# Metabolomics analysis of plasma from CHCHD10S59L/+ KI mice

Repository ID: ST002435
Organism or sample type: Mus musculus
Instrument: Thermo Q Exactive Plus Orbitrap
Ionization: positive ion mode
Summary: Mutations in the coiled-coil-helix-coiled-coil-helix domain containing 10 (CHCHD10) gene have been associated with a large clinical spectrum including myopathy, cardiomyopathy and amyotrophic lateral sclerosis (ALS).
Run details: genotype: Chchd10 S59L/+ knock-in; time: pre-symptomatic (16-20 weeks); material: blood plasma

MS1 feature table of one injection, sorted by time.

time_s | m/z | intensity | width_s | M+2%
769 | 438.190 | 1.8e6 | 4 | -
770 | 439.194 | 3.6e5 | 4 | -
770 | 427.742 | 1.3e6 | 7 | -
770 | 442.221 | 3.9e5 | 15 | -
772 | 328.153 | 8.3e5 | 4 | -
772 | 408.180 | 1.5e6 | 4 | 3
773 | 435.252 | 7.8e5 | 13 | -
774 | 190.071 | 3.6e5 | 4 | -
774 | 244.166 | 9.3e5 | 5 | -
775 | 448.766 | 5.1e5 | 9 | -
775 | 384.179 | 2.4e6 | 5 | 3
775 | 504.835 | 5.6e5 | 131 | -
776 | 187.145 | 3.6e5 | 6 | -
780 | 527.851 | 6.0e5 | 134 | -
782 | 86.061 | 5.7e5 | 55 | -
782 | 112.076 | 5.5e5 | 17 | -
784 | 157.170 | 1.9e6 | 5 | -
784 | 287.147 | 6.8e5 | 15 | -
789 | 112.076 | 5.3e5 | 6 | -
789 | 231.171 | 5.0e5 | 5 | -
789 | 95.061 | 8.6e5 | 8 | -
789 | 434.750 | 8.9e5 | 10 | -
789 | 205.082 | 3.9e5 | 10 | -
789 | 217.155 | 3.6e5 | 6 | -
790 | 112.087 | 2.5e6 | 8 | -
791 | 332.146 | 8.3e5 | 4 | -
791 | 382.164 | 1.7e6 | 4 | 3
791 | 435.252 | 5.1e5 | 10 | -
791 | 114.092 | 5.0e5 | 30 | -
792 | 130.050 | 1.7e6 | 7 | -
792 | 191.103 | 4.4e5 | 6 | -
792 | 244.166 | 9.1e5 | 5 | -
793 | 386.159 | 3.9e5 | 9 | -
793 | 490.819 | 6.9e5 | 120 | -
795 | 359.008 | 1.1e6 | 11 | -
795 | 230.151 | 4.3e5 | 5 | -
796 | 420.179 | 4.4e5 | 5 | -
796 | 358.011 | 3.9e5 | 11 | -
796 | 293.099 | 3.5e5 | 9 | -
800 | 372.143 | 8.4e5 | 4 | -
800 | 114.092 | 5.0e5 | 11 | -
801 | 111.075 | 5.9e5 | 2 | -
801 | 112.076 | 5.2e5 | 10 | -
801 | 61.041 | 5.3e5 | 9 | -
803 | 332.146 | 2.2e6 | 4 | -
803 | 273.109 | 8.5e5 | 5 | -
803 | 413.745 | 4.2e5 | 4 | -
806 | 93.045 | 4.1e5 | 6 | -
807 | 111.056 | 3.9e5 | 6 | -
807 | 370.164 | 1.5e6 | 6 | -
807 | 157.074 | 6.0e5 | 14 | -
807 | 61.041 | 4.5e5 | 1 | -
808 | 111.056 | 4.4e5 | 1 | -
809 | 74.061 | 5.8e5 | 126 | -
809 | 111.056 | 4.7e5 | 11 | -
809 | 114.092 | 4.9e5 | 5 | -
809 | 112.077 | 4.9e5 | 2 | -
810 | 61.041 | 5.3e5 | 3 | -
812 | 74.097 | 7.2e5 | 2 | -
812 | 70.066 | 5.3e5 | 4 | -
812 | 60.045 | 4.8e5 | 20 | -
813 | 368.148 | 2.1e6 | 5 | 3
813 | 61.041 | 5.4e5 | 4 | -
813 | 72.082 | 3.9e5 | 6 | -
814 | 70.066 | 9.5e5 | 2 | -
814 | 314.137 | 1.2e6 | 5 | -
814 | 74.097 | 6.8e5 | 2 | -
814 | 520.122 | 3.7e5 | 8 | -
814 | 546.255 | 3.6e5 | 3 | -
815 | 74.061 | 5.5e5 | 8 | -
815 | 241.032 | 4.0e5 | 14 | -
815 | 158.093 | 2.4e6 | 6 | -
815 | 113.964 | 4.5e5 | 35 | -
815 | 176.117 | 1.6e6 | 7 | -
815 | 130.098 | 1.4e6 | 6 | -
815 | 70.066 | 1.1e6 | 5 | -
816 | 141.959 | 9.3e5 | 5 | -
816 | 177.123 | 4.4e5 | 7 | -
816 | 72.082 | 4.7e5 | 2 | -
817 | 112.076 | 4.9e5 | 2 | -
817 | 141.959 | 8.2e5 | 2 | -
817 | 523.131 | 4.9e5 | 5 | 40
818 | 470.216 | 1.1e6 | 3 | -
818 | 384.179 | 9.2e5 | 4 | -
818 | 353.011 | 4.2e5 | 5 | -
818 | 61.041 | 5.6e5 | 5 | -
818 | 189.135 | 7.2e5 | 5 | -
818 | 86.061 | 5.5e5 | 9 | -
819 | 158.154 | 4.9e5 | 228 | -
819 | 428.169 | 1.4e6 | 5 | 5
819 | 72.082 | 3.7e5 | 2 | -
820 | 61.041 | 5.2e5 | 4 | -
820 | 129.103 | 3.8e5 | 8 | -
821 | 486.824 | 3.5e5 | 19 | -
821 | 114.092 | 5.4e5 | 12 | -
821 | 426.190 | 4.0e5 | 8 | -
822 | 112.076 | 5.2e5 | 11 | -
822 | 72.082 | 3.6e5 | 16 | -
823 | 74.097 | 6.7e5 | 20 | -
823 | 161.129 | 3.7e5 | 19 | -
825 | 114.092 | 4.9e5 | 7 | -
826 | 386.195 | 8.8e5 | 4 | -
826 | 283.141 | 3.7e5 | 5 | -
829 | 61.041 | 5.0e5 | 5 | -
831 | 112.076 | 5.1e5 | 2 | -
833 | 100.076 | 3.7e5 | 6 | -
833 | 309.130 | 3.4e5 | 18 | -
833 | 60.045 | 4.6e5 | 16 | -
834 | 289.013 | 6.3e5 | 5 | -
835 | 288.005 | 9.2e5 | 7 | -
835 | 329.031 | 4.3e5 | 5 | -
835 | 244.015 | 3.6e5 | 5 | -
835 | 356.148 | 2.4e6 | 6 | -
835 | 263.088 | 2.4e6 | 6 | -
835 | 245.077 | 1.3e6 | 3 | -
835 | 204.135 | 5.7e5 | 5 | -
835 | 130.050 | 5.3e5 | 6 | -
835 | 114.092 | 5.2e5 | 5 | -
835 | 230.150 | 3.4e5 | 3 | -
836 | 74.097 | 5.6e5 | 2 | -
836 | 145.097 | 4.6e5 | 18 | -
836 | 205.082 | 1.5e6 | 5 | -
836 | 276.156 | 1.4e6 | 4 | -
836 | 110.072 | 7.7e5 | 2 | -
836 | 171.077 | 4.4e5 | 3 | -
836 | 157.061 | 1.4e6 | 3 | -
836 | 414.153 | 1.3e6 | 3 | -
836 | 249.109 | 7.4e5 | 3 | -
836 | 147.085 | 4.4e5 | 25 | -
836 | 86.061 | 8.9e5 | 17 | -
837 | 205.119 | 3.8e5 | 2 | -
837 | 88.040 | 1.4e6 | 5 | -
837 | 348.015 | 1.1e6 | 3 | -
837 | 149.024 | 5.6e5 | 175 | -
837 | 60.045 | 7.4e5 | 7 | -
837 | 580.096 | 7.2e5 | 3 | -
837 | 303.024 | 6.1e5 | 3 | -
838 | 114.092 | 6.5e5 | 6 | -
838 | 691.013 | 5.4e5 | 3 | -
839 | 293.225 | 2.6e6 | 3 | -
839 | 73.400 | 4.7e5 | 2 | -
839 | 146.045 | 1.2e6 | 3 | -
839 | 293.492 | 8.6e5 | 2 | -
839 | 162.065 | 1.5e6 | 6 | -
839 | 248.096 | 1.7e6 | 7 | -
839 | 292.702 | 1.4e6 | 2 | -
839 | 640.107 | 1.1e6 | 7 | -
839 | 161.058 | 6.9e5 | 2 | -
840 | 70.066 | 6.6e5 | 2 | -
840 | 131.090 | 6.3e5 | 199 | -
840 | 101.047 | 5.9e5 | 2 | -
840 | 134.045 | 1.6e6 | 42 | -
840 | 292.449 | 7.1e5 | 7 | -
840 | 294.048 | 2.1e6 | 3 | -
840 | 83.061 | 1.8e6 | 10 | -
840 | 293.495 | 1.3e6 | 2 | -
840 | 740.746 | 1.1e6 | 2 | -
840 | 104.071 | 6.8e5 | 8 | -
841 | 74.061 | 2.1e6 | 9 | -
841 | 293.753 | 1.3e6 | 6 | -
841 | 101.047 | 9.8e5 | 3 | -
842 | 161.058 | 7.9e5 | 3 | -
842 | 292.702 | 1.2e6 | 3 | -
842 | 641.110 | 1.0e6 | 4 | -
842 | 342.016 | 8.5e5 | 7 | -
843 | 636.106 | 1.0e6 | 7 | -
843 | 151.116 | 4.3e5 | 6 | -
843 | 72.082 | 4.9e5 | 4 | -
843 | 331.055 | 1.7e6 | 12 | -
844 | 61.041 | 9.1e5 | 14 | -
844 | 110.072 | 8.5e5 | 2 | -
844 | 60.045 | 6.0e5 | 2 | -
844 | 88.040 | 1.8e6 | 1 | -
844 | 337.172 | 7.3e5 | 5 | -
844 | 293.237 | 8.5e5 | 5 | -
844 | 147.085 | 4.8e5 | 61 | -
845 | 86.061 | 2.3e6 | 2 | -
845 | 292.703 | 7.2e5 | 2 | -
845 | 318.130 | 6.0e5 | 4 | -
845 | 122.097 | 2.0e6 | 239 | -
845 | 88.040 | 1.5e6 | 2 | -
845 | 303.024 | 9.7e5 | 8 | -
845 | 580.096 | 5.5e5 | 8 | -
845 | 708.040 | 4.8e5 | 5 | -
846 | 136.112 | 5.3e5 | 79 | -
846 | 106.087 | 1.7e6 | 186 | -
846 | 223.989 | 8.9e5 | 10 | -
846 | 300.025 | 6.7e5 | 4 | -
846 | 151.036 | 4.6e5 | 2 | -
846 | 335.039 | 3.7e5 | 2 | -
846 | 69.046 | 5.3e5 | 12 | -
846 | 60.045 | 4.4e5 | 2 | -
847 | 147.113 | 2.3e6 | 2 | -
847 | 236.090 | 9.3e5 | 64 | -
847 | 691.014 | 1.6e6 | 4 | -
847 | 159.077 | 6.9e5 | 13 | -
847 | 172.072 | 6.3e5 | 8 | -
847 | 111.056 | 6.2e5 | 11 | -
847 | 210.088 | 5.1e5 | 4 | -
847 | 81.045 | 4.2e5 | 8 | -
847 | 200.973 | 4.1e5 | 2 | -
847 | 694.022 | 3.9e5 | 2 | -
847 | 113.071 | 3.4e5 | 7 | -
847 | 170.118 | 1.5e6 | 6 | -
847 | 162.113 | 9.8e5 | 7 | -
847 | 196.072 | 9.0e5 | 6 | -
847 | 97.040 | 4.5e5 | 11 | -
847 | 113.964 | 4.3e5 | 6 | -
847 | 171.077 | 4.1e5 | 27 | -
847 | 173.056 | 4.1e5 | 6 | -
847 | 110.072 | 2.5e6 | 5 | -
847 | 370.164 | 9.7e5 | 4 | -
847 | 189.135 | 7.7e5 | 5 | -
847 | 157.061 | 3.7e5 | 3 | -
847 | 143.082 | 3.6e5 | 16 | -
848 | 88.040 | 1.2e6 | 3 | -
848 | 60.045 | 5.5e5 | 2 | -
848 | 129.103 | 3.6e5 | 8 | -
848 | 130.050 | 6.7e5 | 11 | -
848 | 329.031 | 4.1e5 | 43 | -
848 | 176.123 | 3.6e5 | 4 | -
848 | 154.991 | 3.5e5 | 7 | -
849 | 288.005 | 9.6e5 | 38 | -
849 | 116.082 | 4.4e5 | 7 | -
849 | 143.997 | 1.6e6 | 3 | -
849 | 224.129 | 1.1e6 | 28 | -
849 | 161.129 | 4.7e5 | 10 | -
849 | 114.067 | 3.4e5 | 32 | -
849 | 60.045 | 5.4e5 | 2 | -
850 | 102.055 | 1.7e6 | 3 | -
850 | 157.061 | 5.7e5 | 16 | -
850 | 151.116 | 3.7e5 | 5 | -
850 | 83.061 | 1.1e6 | 2 | -
850 | 74.097 | 5.8e5 | 22 | -
850 | 88.040 | 1.1e6 | 3 | -
851 | 74.061 | 6.9e5 | 4 | -
851 | 145.097 | 5.5e5 | 8 | -
851 | 61.041 | 5.2e5 | 2 | -
851 | 112.979 | 8.8e5 | 7 | -
851 | 244.015 | 4.4e5 | 20 | -
851 | 109.077 | 3.4e5 | 4 | -
852 | 132.066 | 2.5e6 | 4 | -
852 | 86.061 | 7.8e5 | 26 | -
853 | 218.086 | 4.5e5 | 34 | -
853 | 88.076 | 1.4e6 | 15 | -
854 | 291.013 | 1.8e6 | 6 | 40
854 | 102.055 | 1.7e6 | 6 | -
854 | 72.045 | 4.1e5 | 19 | -
854 | 205.082 | 2.1e6 | 60 | -
854 | 109.077 | 8.0e5 | 2 | -
854 | 112.076 | 5.9e5 | 25 | -
855 | 132.066 | 2.0e6 | 2 | -
855 | 144.066 | 1.6e6 | 59 | -
855 | 274.140 | 1.1e6 | 5 | 7
855 | 332.040 | 3.5e5 | 6 | -
855 | 332.146 | 2.5e6 | 4 | 3
856 | 61.041 | 5.9e5 | 5 | -
856 | 235.056 | 7.3e5 | 4 | -
856 | 60.045 | 5.6e5 | 11 | -
857 | 235.132 | 4.0e5 | 2 | -
857 | 289.160 | 1.3e6 | 5 | -
857 | 61.041 | 5.3e5 | 2 | -
859 | 102.055 | 1.5e6 | 2 | -
859 | 61.041 | 5.3e5 | 2 | -
859 | 72.082 | 3.4e5 | 6 | -
859 | 109.077 | 2.1e6 | 9 | -
859 | 83.061 | 9.4e5 | 3 | -
859 | 88.040 | 9.1e5 | 3 | -
861 | 132.066 | 1.9e6 | 6 | -
861 | 102.055 | 1.6e6 | 3 | -
861 | 115.087 | 6.6e5 | 4 | -
861 | 61.041 | 5.5e5 | 2 | -
861 | 235.056 | 3.9e5 | 3 | -
861 | 70.066 | 8.7e5 | 10 | -
862 | 83.061 | 1.3e6 | 7 | -
862 | 88.040 | 9.9e5 | 2 | -
862 | 112.979 | 8.6e5 | 11 | -
863 | 189.135 | 4.3e5 | 6 | -
863 | 132.066 | 2.1e6 | 1 | -
864 | 109.077 | 9.7e5 | 3 | -
865 | 61.041 | 6.6e5 | 4 | -
865 | 74.061 | 5.8e5 | 5 | -
865 | 112.979 | 9.5e5 | 5 | -
866 | 88.040 | 1.0e6 | 2 | -
866 | 130.050 | 6.3e5 | 17 | -
866 | 74.061 | 6.6e5 | 3 | -
867 | 102.055 | 1.9e6 | 6 | -
868 | 237.097 | 1.3e6 | 65 | -
868 | 151.116 | 3.8e5 | 10 | -
869 | 88.040 | 9.1e5 | 4 | -
869 | 132.066 | 2.3e6 | 5 | -
869 | 119.082 | 3.8e5 | 6 | -
869 | 102.055 | 1.8e6 | 1 | -
869 | 60.045 | 6.3e5 | 12 | -
869 | 72.082 | 3.9e5 | 16 | -
870 | 132.066 | 2.2e6 | 1 | -
870 | 102.055 | 1.9e6 | 3 | -
870 | 61.041 | 5.9e5 | 5 | -
871 | 88.076 | 1.5e6 | 4 | -
871 | 132.066 | 2.1e6 | 2 | -
871 | 70.066 | 1.4e6 | 6 | -
871 | 205.155 | 4.7e5 | 6 | -
872 | 115.087 | 1.1e6 | 6 | -
872 | 113.964 | 3.8e5 | 26 | -
872 | 88.040 | 7.9e5 | 2 | -
872 | 151.116 | 3.7e5 | 8 | -
872 | 74.097 | 5.9e5 | 12 | -
873 | 117.074 | 4.4e5 | 7 | -
873 | 102.055 | 1.8e6 | 3 | -
873 | 426.154 | 6.9e5 | 4 | -
874 | 88.040 | 7.9e5 | 2 | -
874 | 61.041 | 5.1e5 | 2 | -
875 | 88.076 | 1.3e6 | 3 | -
876 | 132.066 | 2.3e6 | 2 | -
876 | 112.979 | 9.4e5 | 4 | -
876 | 558.796 | 5.8e5 | 8 | -
876 | 84.081 | 3.4e5 | 1 | -
876 | 203.140 | 8.7e5 | 9 | -
877 | 88.040 | 7.4e5 | 2 | -
877 | 132.066 | 2.2e6 | 1 | -
877 | 61.041 | 5.5e5 | 3 | -
878 | 102.055 | 1.7e6 | 3 | -
878 | 84.081 | 1.4e6 | 1 | -
878 | 83.061 | 1.3e6 | 12 | -
878 | 112.979 | 9.1e5 | 8 | -
878 | 88.040 | 8.3e5 | 2 | -
878 | 132.066 | 2.4e6 | 1 | -
878 | 350.157 | 2.1e6 | 5 | -
878 | 86.061 | 7.6e5 | 15 | -
879 | 74.061 | 6.6e5 | 12 | -
879 | 61.041 | 5.2e5 | 2 | -
880 | 295.151 | 2.3e6 | 9 | 3
880 | 102.092 | 4.4e5 | 51 | -
880 | 221.150 | 3.6e5 | 5 | -
880 | 88.076 | 1.3e6 | 4 | -
880 | 88.040 | 8.7e5 | 2 | -
880 | 477.152 | 7.2e5 | 14 | -
882 | 151.116 | 3.9e5 | 5 | -
882 | 61.041 | 6.0e5 | 4 | -
882 | 456.201 | 1.4e6 | 5 | 6
882 | 132.066 | 2.0e6 | 2 | -
882 | 60.045 | 5.7e5 | 7 | -
883 | 122.097 | 2.0e6 | 41 | -
883 | 88.076 | 1.3e6 | 18 | -
884 | 249.109 | 7.9e5 | 73 | -
884 | 102.055 | 1.8e6 | 8 | -
884 | 88.040 | 8.1e5 | 6 | -
884 | 74.061 | 6.5e5 | 13 | -
884 | 61.041 | 5.4e5 | 1 | -
885 | 132.066 | 2.3e6 | 2 | -
886 | 112.979 | 9.0e5 | 6 | -
886 | 316.729 | 6.3e5 | 4 | -
886 | 70.066 | 4.0e5 | 2 | -
887 | 293.151 | 6.3e5 | 2 | -
887 | 235.130 | 5.2e5 | 2 | -
887 | 175.145 | 4.0e5 | 6 | -
887 | 61.041 | 5.9e5 | 3 | -
888 | 83.061 | 1.0e6 | 1 | -
888 | 88.040 | 7.5e5 | 2 | -
889 | 231.066 | 1.1e6 | 13 | -
889 | 128.071 | 1.8e6 | 146 | -
889 | 83.061 | 1.1e6 | 1 | -
889 | 439.204 | 3.7e5 | 6 | -
889 | 129.103 | 8.9e5 | 6 | -
889 | 148.110 | 4.5e5 | 5 | -
889 | 293.151 | 5.1e5 | 2 | -
889 | 235.130 | 3.9e5 | 3 | -
890 | 102.055 | 1.8e6 | 5 | -
890 | 492.116 | 9.6e5 | 14 | -
890 | 112.076 | 6.5e5 | 26 | -
890 | 291.013 | 3.8e5 | 2 | -
890 | 130.050 | 4.4e5 | 37 | -
892 | 132.066 | 2.4e6 | 2 | -
892 | 106.087 | 1.6e6 | 71 | -
892 | 112.979 | 1.0e6 | 3 | -
892 | 60.045 | 5.0e5 | 3 | -
892 | 162.113 | 7.8e5 | 1 | -
893 | 158.154 | 5.4e5 | 78 | -
893 | 122.548 | 5.1e5 | 2 | -
893 | 102.034 | 5.0e5 | 1 | -
893 | 151.116 | 4.1e5 | 6 | -
893 | 111.040 | 4.0e5 | 2 | -
893 | 188.140 | 5.4e5 | 5 | -
893 | 132.066 | 2.4e6 | 2 | -
893 | 109.077 | 1.1e6 | 3 | -
893 | 70.066 | 3.5e5 | 6 | -
894 | 102.092 | 3.5e5 | 2 | -
894 | 125.071 | 4.0e5 | 12 | -
895 | 114.055 | 7.6e5 | 19 | -
895 | 86.061 | 8.1e5 | 16 | -
895 | 109.077 | 1.5e6 | 4 | -
895 | 125.091 | 8.7e5 | 9 | -
895 | 293.230 | 3.6e5 | 8 | -
896 | 60.045 | 6.0e5 | 4 | -
896 | 112.979 | 1.2e6 | 11 | -
896 | 171.090 | 6.7e5 | 9 | -
897 | 102.055 | 1.7e6 | 7 | -
898 | 74.097 | 6.5e5 | 36 | -
898 | 70.066 | 3.4e5 | 3 | -
898 | 427.096 | 1.1e6 | 8 | -
